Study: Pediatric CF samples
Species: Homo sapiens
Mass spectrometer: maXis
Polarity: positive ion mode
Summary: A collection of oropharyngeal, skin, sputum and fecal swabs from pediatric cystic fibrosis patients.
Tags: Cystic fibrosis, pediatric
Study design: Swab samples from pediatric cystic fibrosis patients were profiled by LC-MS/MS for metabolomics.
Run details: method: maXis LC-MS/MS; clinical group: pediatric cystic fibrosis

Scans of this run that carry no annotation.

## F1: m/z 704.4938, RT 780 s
mz[117.0845] = 52
mz[157.1203] = 60
mz[175.1308] = 115
mz[233.1744] = 97
mz[251.1895] = 65
mz[269.2492] = 70
mz[273.1851] = 48
mz[291.2153] = 94
mz[308.2658] = 58
mz[311.2943] = 64
mz[349.2581] = 46
mz[365.1346] = 1000
mz[366.1370] = 151
mz[367.2445] = 46
mz[380.2466] = 72
mz[389.2454] = 123
mz[429.2804] = 47
mz[447.2850] = 52
mz[505.3316] = 51
mz[621.4163] = 64
mz[701.5244] = 60
mz[702.5289] = 56

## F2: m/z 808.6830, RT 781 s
mz[107.0863] = 51
mz[111.1218] = 45
mz[151.0888] = 52
mz[156.1036] = 45
mz[159.1326] = 43
mz[173.1349] = 62
mz[177.1155] = 52
mz[181.2084] = 43
mz[221.1485] = 74
mz[226.9479] = 77
mz[233.0664] = 44
mz[241.1844] = 46
mz[283.2599] = 1000
mz[284.2666] = 100
mz[290.1474] = 43
mz[365.1387] = 57
mz[523.3810] = 49
mz[525.3146] = 68
mz[805.6288] = 83
mz[806.6110] = 85
mz[806.6747] = 68
mz[808.6744] = 66

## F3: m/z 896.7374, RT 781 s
mz[105.0658] = 40
mz[133.0833] = 33
mz[159.1127] = 67
mz[227.2315] = 30
mz[259.2246] = 29
mz[271.2583] = 36
mz[283.2611] = 1000
mz[284.2634] = 172
mz[285.2584] = 33
mz[309.2201] = 34
mz[315.2912] = 49
mz[327.2911] = 34
mz[389.2461] = 29
mz[579.4711] = 38
mz[581.4148] = 35
mz[617.4892] = 39
mz[629.4918] = 36
mz[732.5703] = 29
mz[893.6982] = 43
mz[894.6446] = 42
mz[894.7245] = 56
mz[896.7382] = 326

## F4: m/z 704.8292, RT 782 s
mz[115.0727] = 47
mz[117.0874] = 151
mz[157.1203] = 66
mz[175.1321] = 111
mz[233.1724] = 74
mz[234.1757] = 50
mz[269.2432] = 77
mz[291.2191] = 43
mz[331.2098] = 65
mz[365.1340] = 1000
mz[366.1421] = 118
mz[389.2486] = 63
mz[445.2791] = 54
mz[447.3071] = 40
mz[467.8064] = 57
mz[505.3451] = 61
mz[563.3733] = 72
mz[621.4210] = 47
mz[677.4468] = 42
mz[680.4583] = 45
mz[701.5440] = 54
mz[702.5363] = 44

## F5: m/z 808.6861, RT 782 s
mz[117.0951] = 59
mz[133.0813] = 83
mz[153.0909] = 69
mz[163.1069] = 56
mz[163.1495] = 50
mz[167.1025] = 78
mz[175.1405] = 55
mz[184.2155] = 53
mz[226.9449] = 92
mz[243.1413] = 86
mz[283.2587] = 1000
mz[284.2607] = 184
mz[327.2906] = 54
mz[415.8446] = 66
mz[521.3633] = 50
mz[538.3153] = 58
mz[549.4238] = 79
mz[784.2001] = 52
mz[805.6455] = 80
mz[806.6078] = 53
mz[806.6687] = 77
mz[808.6945] = 191

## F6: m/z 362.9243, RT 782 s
mz[90.9660] = 33
mz[90.9926] = 23
mz[91.0495] = 22
mz[105.0292] = 469
mz[106.0332] = 44
mz[145.0204] = 29
mz[158.9594] = 69
mz[163.0721] = 1000
mz[164.0768] = 184
mz[168.9924] = 37
mz[191.0804] = 33
mz[243.0925] = 76
mz[288.1243] = 25
mz[294.0247] = 35
mz[305.2057] = 23
mz[313.2161] = 42
mz[320.1645] = 26
mz[345.2308] = 23
mz[360.3615] = 29
mz[361.2253] = 24

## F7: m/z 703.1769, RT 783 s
mz[99.0774] = 106
mz[117.0871] = 207
mz[157.1194] = 122
mz[175.1327] = 335
mz[233.1737] = 420
mz[244.1625] = 113
mz[273.1856] = 106
mz[291.2147] = 155
mz[307.2584] = 175
mz[311.2960] = 109
mz[365.1332] = 1000
mz[389.2518] = 136
mz[438.2868] = 123
mz[447.2915] = 270
mz[467.3056] = 143
mz[503.3237] = 106
mz[505.3382] = 141
mz[563.3751] = 153
mz[621.4229] = 149
mz[622.4238] = 118
mz[679.4574] = 143
mz[701.5329] = 149

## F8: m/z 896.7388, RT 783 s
mz[99.1141] = 41
mz[111.1392] = 41
mz[117.0858] = 36
mz[133.0860] = 47
mz[177.1097] = 72
mz[186.1261] = 39
mz[215.1315] = 35
mz[221.1459] = 37
mz[226.9557] = 111
mz[229.1413] = 38
mz[233.1713] = 47
mz[272.1718] = 49
mz[283.2584] = 1000
mz[284.2679] = 260
mz[328.2887] = 82
mz[484.3375] = 37
mz[527.3831] = 51
mz[554.3800] = 42
mz[687.4938] = 38
mz[893.7076] = 71
mz[894.6935] = 65
mz[896.7357] = 359

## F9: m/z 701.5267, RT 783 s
mz[115.0739] = 261
mz[117.0864] = 857
mz[157.1214] = 495
mz[175.1290] = 1000
mz[186.1225] = 249
mz[215.1436] = 266
mz[226.9483] = 237
mz[233.1705] = 801
mz[307.2622] = 518
mz[311.2929] = 277
mz[349.2536] = 222
mz[379.2389] = 229
mz[389.2495] = 361
mz[447.2945] = 448
mz[496.3318] = 223
mz[505.3379] = 284
mz[563.3730] = 502
mz[621.4114] = 586
mz[679.4512] = 284
mz[698.5628] = 253
mz[699.5461] = 230
mz[701.5289] = 351

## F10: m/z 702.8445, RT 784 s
mz[117.0862] = 255
mz[157.1189] = 488
mz[175.1291] = 625
mz[186.1222] = 249
mz[215.1417] = 170
mz[226.9485] = 205
mz[233.1725] = 714
mz[244.1627] = 288
mz[291.2155] = 319
mz[307.2634] = 245
mz[365.1359] = 1000
mz[389.2547] = 276
mz[409.2650] = 159
mz[445.2747] = 204
mz[447.2920] = 374
mz[505.3344] = 486
mz[525.3611] = 180
mz[525.8617] = 161
mz[563.3724] = 256
mz[621.4133] = 276
mz[679.4636] = 263
mz[699.5964] = 157

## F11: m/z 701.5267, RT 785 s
mz[99.0754] = 202
mz[115.0713] = 265
mz[117.0872] = 1000
mz[157.1199] = 356
mz[175.1301] = 768
mz[215.1420] = 208
mz[233.1720] = 528
mz[244.1640] = 224
mz[273.1833] = 374
mz[291.2138] = 302
mz[307.2583] = 382
mz[308.2621] = 228
mz[389.2514] = 302
mz[447.2942] = 695
mz[467.3194] = 212
mz[496.8293] = 198
mz[505.3331] = 498
mz[563.3757] = 343
mz[621.4213] = 427
mz[679.4569] = 627
mz[698.5410] = 303
mz[699.5486] = 261

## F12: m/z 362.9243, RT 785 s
mz[79.0622] = 47
mz[90.9715] = 50
mz[105.0296] = 841
mz[106.0311] = 167
mz[158.9585] = 141
mz[163.0395] = 34
mz[163.0724] = 1000
mz[163.1064] = 60
mz[164.0775] = 162
mz[170.9546] = 37
mz[226.9609] = 45
mz[243.0994] = 59
mz[305.1719] = 35
mz[327.2697] = 29
mz[360.2966] = 27
mz[361.1853] = 33

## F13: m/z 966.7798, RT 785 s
mz[95.0828] = 89
mz[185.0894] = 84
mz[195.1008] = 78
mz[216.9294] = 67
mz[226.9619] = 88
mz[265.1319] = 96
mz[271.2550] = 92
mz[295.1519] = 68
mz[309.2759] = 1000
mz[310.2818] = 172
mz[337.1037] = 141
mz[363.2205] = 75
mz[441.3508] = 127
mz[696.5095] = 75
mz[705.6050] = 93
mz[709.4667] = 75
mz[962.7867] = 70
mz[963.6870] = 101
mz[963.7399] = 77
mz[964.7109] = 81
mz[964.7401] = 108
mz[966.7729] = 670

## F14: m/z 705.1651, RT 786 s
mz[117.0878] = 88
mz[157.1204] = 83
mz[175.1293] = 101
mz[186.1204] = 71
mz[233.1714] = 155
mz[273.1798] = 45
mz[291.2184] = 49
mz[313.1966] = 49
mz[331.2152] = 55
mz[365.1347] = 1000
mz[366.1371] = 145
mz[389.2534] = 60
mz[409.2665] = 43
mz[438.2851] = 46
mz[447.2910] = 102
mz[496.3341] = 46
mz[505.3335] = 50
mz[561.3567] = 49
mz[563.3748] = 52
mz[621.4228] = 47
mz[679.4576] = 126
mz[680.4612] = 43

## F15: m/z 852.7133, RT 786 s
mz[133.0803] = 32
mz[133.0988] = 45
mz[163.1201] = 37
mz[172.1214] = 31
mz[175.1499] = 32
mz[177.1050] = 33
mz[239.1594] = 42
mz[283.2627] = 1000
mz[284.2648] = 109
mz[311.2948] = 42
mz[337.1007] = 50
mz[385.2233] = 36
mz[395.3593] = 36
mz[413.3798] = 33
mz[445.2996] = 38
mz[565.4153] = 36
mz[567.4290] = 34
mz[720.6109] = 65
mz[849.5941] = 34
mz[849.6765] = 104
mz[850.6920] = 158
mz[852.7121] = 413

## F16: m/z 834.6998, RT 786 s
mz[81.0628] = 94
mz[192.9088] = 96
mz[197.1167] = 104
mz[199.1417] = 94
mz[223.1683] = 90
mz[225.1520] = 104
mz[239.1384] = 121
mz[309.2766] = 1000
mz[310.2791] = 394
mz[311.2929] = 526
mz[312.2924] = 174
mz[421.3451] = 109
mz[505.3554] = 105
mz[548.4152] = 132
mz[549.4310] = 237
mz[648.0086] = 93
mz[679.5049] = 100
mz[795.5453] = 183
mz[830.6537] = 112
mz[831.6868] = 324
mz[832.6805] = 345
mz[834.7045] = 612

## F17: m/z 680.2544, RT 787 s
mz[337.1023] = 463
mz[338.1056] = 92
mz[365.1339] = 1000
mz[366.1372] = 205
mz[367.1400] = 21

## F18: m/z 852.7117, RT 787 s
mz[107.1184] = 35
mz[108.0846] = 36
mz[177.1089] = 65
mz[216.9259] = 37
mz[267.1996] = 34
mz[283.2617] = 1000
mz[284.2637] = 206
mz[309.2182] = 36
mz[327.2842] = 49
mz[337.1025] = 32
mz[415.3187] = 58
mz[541.4098] = 37
mz[565.4173] = 55
mz[567.4442] = 85
mz[618.5107] = 36
mz[674.9649] = 31
mz[808.0175] = 34
mz[848.6995] = 41
mz[849.7106] = 78
mz[850.6757] = 70
mz[850.7885] = 38
mz[852.7100] = 303

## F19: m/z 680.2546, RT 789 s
mz[337.1027] = 477
mz[338.1055] = 100
mz[365.1344] = 1000
mz[366.1382] = 232
mz[367.1397] = 37

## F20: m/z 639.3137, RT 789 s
mz[119.0820] = 75
mz[135.1164] = 119
mz[147.0956] = 68
mz[181.1214] = 77
mz[184.8804] = 72
mz[226.9499] = 82
mz[232.9096] = 87
mz[259.0091] = 98
mz[283.2588] = 151
mz[300.9033] = 73
mz[302.9703] = 73
mz[325.1985] = 1000
mz[326.2034] = 127
mz[327.2385] = 164
mz[328.2381] = 77
mz[329.2338] = 90
mz[337.1039] = 734
mz[338.1123] = 115
mz[353.2414] = 90
mz[358.9657] = 81
mz[365.1461] = 144
mz[637.5328] = 71

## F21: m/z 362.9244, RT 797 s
mz[90.9733] = 61
mz[105.0078] = 71
mz[105.0287] = 1000
mz[106.0317] = 176
mz[119.0785] = 68
mz[149.0173] = 63
mz[158.9673] = 57
mz[161.0923] = 67
mz[163.0710] = 351
mz[164.0668] = 71
mz[164.9191] = 81
mz[202.1195] = 68
mz[204.0772] = 67
mz[211.1022] = 72
mz[212.0979] = 89
mz[230.8685] = 66
mz[241.1247] = 58
mz[279.1075] = 61
mz[288.1314] = 56
mz[306.1115] = 59
mz[321.0987] = 63
mz[358.2266] = 77

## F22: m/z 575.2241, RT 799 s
mz[158.9606] = 78
mz[164.9166] = 44
mz[231.0756] = 43
mz[232.8990] = 45
mz[233.0523] = 45
mz[233.0740] = 61
mz[249.8730] = 31
mz[260.9135] = 62
mz[261.1076] = 774
mz[262.1079] = 66
mz[263.1242] = 45
mz[293.1268] = 58
mz[306.8474] = 37
mz[306.8883] = 39
mz[316.2793] = 43
mz[337.1020] = 1000
mz[338.1049] = 213
mz[365.1336] = 629
mz[366.1390] = 89
mz[370.7920] = 53
mz[506.2237] = 33
mz[545.7090] = 39

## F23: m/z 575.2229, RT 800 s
mz[106.9440] = 21
mz[178.9679] = 28
mz[195.0708] = 25
mz[233.0757] = 30
mz[259.1270] = 27
mz[261.1065] = 419
mz[262.0976] = 78
mz[262.1211] = 53
mz[263.1085] = 25
mz[312.9007] = 28
mz[337.0603] = 22
mz[337.1021] = 1000
mz[338.1040] = 135
mz[338.7974] = 31
mz[365.1344] = 565
mz[366.1315] = 141
mz[370.8106] = 39
mz[399.0623] = 36
mz[412.8054] = 20
mz[430.8038] = 21
mz[474.7192] = 32

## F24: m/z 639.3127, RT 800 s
mz[135.1155] = 46
mz[149.0559] = 62
mz[205.1003] = 55
mz[216.1189] = 63
mz[220.9254] = 44
mz[226.9560] = 59
mz[228.9745] = 44
mz[300.8200] = 48
mz[321.2112] = 53
mz[323.1444] = 67
mz[324.1304] = 65
mz[325.1956] = 1000
mz[326.2006] = 320
mz[337.1022] = 667
mz[338.1035] = 100
mz[365.1320] = 106
mz[366.1284] = 55
mz[405.1449] = 48
mz[412.9066] = 55
mz[424.7140] = 68
mz[436.9319] = 69
mz[637.7975] = 51

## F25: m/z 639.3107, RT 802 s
mz[211.0999] = 35
mz[220.9364] = 43
mz[241.1776] = 42
mz[272.9536] = 56
mz[308.8861] = 44
mz[315.1634] = 63
mz[323.1481] = 42
mz[325.1971] = 1000
mz[326.1965] = 79
mz[337.1011] = 560
mz[338.1008] = 151
mz[338.8715] = 52
mz[339.1134] = 40
mz[360.8566] = 40
mz[365.1306] = 36
mz[367.8302] = 36
mz[469.9565] = 41
mz[476.0971] = 34
mz[496.7268] = 42
mz[559.8113] = 37
mz[580.7913] = 46
mz[615.0717] = 43

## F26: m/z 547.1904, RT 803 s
mz[125.0313] = 20
mz[233.0751] = 221
mz[234.0862] = 21
mz[252.9656] = 27
mz[271.9625] = 25
mz[337.1024] = 1000
mz[338.1080] = 127
mz[438.3065] = 28
mz[451.2224] = 22

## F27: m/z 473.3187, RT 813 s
mz[150.0072] = 112
mz[151.9832] = 87
mz[200.0593] = 1000
mz[201.0644] = 141
mz[202.0585] = 271
mz[225.8979] = 59
mz[233.0773] = 75
mz[267.1223] = 194
mz[269.1228] = 104
mz[273.0387] = 63
mz[285.0374] = 80
mz[286.8484] = 75
mz[290.8032] = 60
mz[294.8254] = 75
mz[318.7908] = 106
mz[319.2760] = 82
mz[324.7330] = 69
mz[335.1729] = 65
mz[358.8239] = 88
mz[399.9831] = 78
mz[466.1228] = 65
mz[473.3214] = 993

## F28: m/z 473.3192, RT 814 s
mz[148.9947] = 111
mz[150.9970] = 86
mz[160.0020] = 91
mz[186.9380] = 74
mz[196.9394] = 64
mz[200.0598] = 1000
mz[201.0621] = 106
mz[202.0594] = 338
mz[203.0619] = 78
mz[257.0066] = 59
mz[261.1065] = 90
mz[262.1089] = 71
mz[262.8401] = 59
mz[267.1183] = 163
mz[268.1189] = 112
mz[269.1071] = 64
mz[290.7886] = 72
mz[332.8285] = 70
mz[411.8125] = 64
mz[430.8241] = 64
mz[467.8810] = 61
mz[473.3199] = 684

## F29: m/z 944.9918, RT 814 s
mz[204.9499] = 226
mz[332.9277] = 252
mz[345.8993] = 308
mz[357.1014] = 226
mz[365.1133] = 188
mz[392.0827] = 710
mz[421.2679] = 349
mz[430.9458] = 238
mz[605.1638] = 217
mz[611.8204] = 214
mz[620.7023] = 205
mz[806.7941] = 232
mz[815.1799] = 226
mz[870.5545] = 170
mz[922.6365] = 308
mz[944.9921] = 1000

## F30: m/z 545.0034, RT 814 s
mz[149.9762] = 60
mz[198.0147] = 91
mz[208.0251] = 51
mz[233.0733] = 123
mz[235.9888] = 50
mz[267.0592] = 106
mz[280.7653] = 55
mz[285.0503] = 57
mz[337.1014] = 1000
mz[338.1100] = 171
mz[350.8257] = 54
mz[355.1986] = 52
mz[371.0817] = 105
mz[373.0802] = 52
mz[389.0807] = 73
mz[399.0740] = 325
mz[417.0790] = 124
mz[417.7726] = 66
mz[452.7532] = 56
mz[454.7502] = 74
mz[456.2113] = 54
mz[459.9374] = 55

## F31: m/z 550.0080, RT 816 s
mz[88.9476] = 38
mz[115.9562] = 102
mz[119.9458] = 42
mz[131.9710] = 40
mz[133.9655] = 118
mz[202.9577] = 81
mz[233.0790] = 85
mz[250.9392] = 47
mz[288.0266] = 47
mz[337.1019] = 1000
mz[338.1061] = 333
mz[339.1063] = 41
mz[365.1361] = 43
mz[399.0730] = 55
mz[504.7598] = 65
mz[509.9933] = 59
mz[516.8576] = 43
mz[518.4819] = 41
mz[518.9915] = 97
mz[526.9922] = 189
mz[527.9863] = 76
mz[547.3428] = 44

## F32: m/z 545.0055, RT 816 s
mz[149.0550] = 85
mz[160.9872] = 48
mz[176.9580] = 58
mz[197.0118] = 47
mz[233.0745] = 96
mz[262.1192] = 60
mz[266.0231] = 57
mz[292.7950] = 71
mz[307.1096] = 51
mz[337.1018] = 1000
mz[337.1817] = 55
mz[338.1073] = 122
mz[338.7991] = 76
mz[350.7897] = 49
mz[359.2222] = 54
mz[399.0758] = 406
mz[400.0840] = 47
mz[417.0836] = 67
mz[418.0885] = 62
mz[451.3258] = 56
mz[520.7495] = 43
mz[527.8042] = 57

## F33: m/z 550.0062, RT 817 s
mz[115.9518] = 79
mz[132.0118] = 52
mz[133.9636] = 121
mz[151.9756] = 52
mz[233.0750] = 115
mz[234.0788] = 76
mz[238.0306] = 58
mz[283.0963] = 57
mz[318.7949] = 49
mz[337.1021] = 1000
mz[338.1059] = 661
mz[339.1196] = 51
mz[365.1304] = 87
mz[473.7389] = 74
mz[508.9766] = 100
mz[509.0201] = 53
mz[510.0021] = 59
mz[510.9865] = 60
mz[526.9878] = 178
mz[527.4874] = 122
mz[527.9865] = 71
mz[532.8545] = 50

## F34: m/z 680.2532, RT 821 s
mz[337.1029] = 437
mz[338.1048] = 63
mz[365.1335] = 1000
mz[366.1365] = 168
mz[367.1373] = 44

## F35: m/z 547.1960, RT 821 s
mz[113.9577] = 37
mz[133.9693] = 36
mz[151.9789] = 82
mz[184.9477] = 52
mz[187.0609] = 50
mz[202.9581] = 86
mz[233.0836] = 92
mz[234.0927] = 44
mz[253.0287] = 55
mz[261.1078] = 44
mz[289.1959] = 44
mz[337.1020] = 1000
mz[337.2329] = 35
mz[338.1024] = 126
mz[350.9645] = 44
mz[390.1528] = 41
mz[394.9533] = 38
mz[407.7428] = 36
mz[417.0805] = 53
mz[431.4912] = 50
mz[471.4797] = 52
mz[495.1128] = 50

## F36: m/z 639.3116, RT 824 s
mz[132.9728] = 61
mz[295.1143] = 52
mz[325.1972] = 1000
mz[326.1956] = 48
mz[337.1050] = 371
mz[337.1657] = 77
mz[338.1095] = 130
mz[355.9919] = 53
mz[387.9614] = 53
mz[404.9270] = 113
mz[405.0105] = 53
mz[475.8384] = 62
mz[533.6700] = 60
mz[547.0417] = 81
mz[552.7719] = 67
mz[623.2095] = 64
mz[632.6986] = 73
mz[637.3795] = 51

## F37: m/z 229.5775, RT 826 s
mz[77.0341] = 85
mz[80.9373] = 60
mz[81.0261] = 72
mz[105.0292] = 1000
mz[115.9983] = 91
mz[124.0807] = 125
mz[124.9946] = 107
mz[131.9774] = 89
mz[136.0438] = 83
mz[148.9667] = 92
mz[149.0583] = 341
mz[150.0605] = 69
mz[159.0608] = 74
mz[160.9883] = 159
mz[161.0394] = 68
mz[168.9244] = 65
mz[188.9165] = 82
mz[189.0423] = 60
mz[201.1063] = 85
mz[213.8695] = 68
mz[215.0168] = 76
mz[217.9077] = 75

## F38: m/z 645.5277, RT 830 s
mz[149.0569] = 1000
mz[150.0562] = 141
mz[250.9308] = 69
mz[283.0201] = 85
mz[315.1258] = 182
mz[337.1013] = 176
mz[365.1237] = 87
mz[367.1348] = 66
mz[525.2997] = 67
mz[534.8882] = 75
mz[537.1711] = 70
mz[544.7597] = 61
mz[548.7493] = 54
mz[564.7921] = 64
mz[576.7447] = 68
mz[585.2805] = 61
mz[622.9326] = 70
mz[625.6993] = 53

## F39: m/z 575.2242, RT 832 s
mz[105.0224] = 55
mz[183.0272] = 61
mz[233.0742] = 271
mz[261.1040] = 840
mz[262.1119] = 98
mz[265.1400] = 53
mz[337.0650] = 56
mz[337.1023] = 1000
mz[338.1006] = 189
mz[365.1330] = 608
mz[366.1376] = 346
mz[395.9830] = 66
mz[421.8221] = 58
mz[450.5381] = 62
mz[453.0339] = 52
mz[456.0515] = 67
mz[456.9161] = 63
mz[476.3205] = 56
mz[477.8236] = 72
mz[502.7984] = 67
mz[546.1158] = 55
mz[563.7600] = 70

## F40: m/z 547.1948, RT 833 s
mz[97.0401] = 33
mz[133.9651] = 33
mz[152.9996] = 45
mz[175.9032] = 36
mz[180.0364] = 39
mz[215.0256] = 62
mz[226.9624] = 40
mz[233.0356] = 43
mz[233.0748] = 195
mz[264.9620] = 32
mz[269.0586] = 34
mz[284.9659] = 36
mz[337.1005] = 1000
mz[337.2097] = 31
mz[338.1039] = 211
mz[338.2660] = 59
mz[347.0887] = 39
mz[372.9100] = 39
mz[383.4177] = 66
mz[399.0731] = 43
mz[445.8390] = 32
mz[461.8060] = 39

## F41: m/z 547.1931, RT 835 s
mz[228.9963] = 20
mz[233.0750] = 110
mz[287.3204] = 25
mz[314.7953] = 25
mz[320.8808] = 24
mz[337.1030] = 1000
mz[338.1079] = 154
mz[340.9428] = 21
mz[372.0897] = 25
mz[381.0499] = 31
mz[399.0733] = 33
mz[403.0669] = 21
mz[412.1311] = 21
